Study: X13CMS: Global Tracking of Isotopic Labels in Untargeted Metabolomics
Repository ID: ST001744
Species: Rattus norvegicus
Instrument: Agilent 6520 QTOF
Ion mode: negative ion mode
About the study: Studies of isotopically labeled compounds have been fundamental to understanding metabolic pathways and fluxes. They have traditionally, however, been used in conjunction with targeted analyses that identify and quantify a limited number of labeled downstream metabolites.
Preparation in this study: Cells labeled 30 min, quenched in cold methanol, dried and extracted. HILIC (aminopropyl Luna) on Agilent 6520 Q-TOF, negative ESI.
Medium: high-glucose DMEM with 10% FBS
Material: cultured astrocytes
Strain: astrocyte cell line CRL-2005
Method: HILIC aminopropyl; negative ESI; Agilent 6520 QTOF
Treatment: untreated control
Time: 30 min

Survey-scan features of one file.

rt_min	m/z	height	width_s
39.06	99.042	3.7e3	20
39.06	189.071	3.1e3	5
39.09	272.883	2.1e3	11
39.11	300.047	2.8e3	20
39.12	179.046	2.6e3	57
39.14	272.881	2.1e3	13
39.17	145.049	2.8e3	15
39.18	131.034	9.2e3	17
39.18	238.977	4.9e3	24
39.40	139.000	9.9e3	19
39.42	196.070	2.9e3	20
39.47	194.938	2.5e3	14
39.54	99.042	3.8e3	20
39.62	229.009	4.1e3	23
39.64	154.947	3.9e3	28
39.72	188.978	8.8e3	8
39.73	289.096	3.6e3	25
39.73	644.024	3.1e3	20
39.76	268.995	2.2e3	17
39.78	303.032	5.3e3	20
39.78	129.019	2.5e3	21
39.79	289.030	8.2e3	20
39.79	285.098	3.7e3	98
39.86	265.041	3.3e3	23
39.86	463.033	2.5e3	23
39.86	537.067	2.1e3	16
39.89	371.012	2.6e3	15
39.92	685.102	3.1e3	17
39.92	191.019	2.5e3	15
39.92	136.988	2.4e3	185
39.93	112.040	8.0e3	34
39.93	149.008	4.5e3	9
39.93	305.046	3.0e3	13
39.95	138.971	8.4e3	9
39.95	266.938	6.7e3	13
39.95	222.977	4.0e3	8
39.95	302.007	2.6e3	8
39.95	336.997	2.3e3	18
39.97	210.910	8.4e3	9
39.97	71.014	4.5e3	49
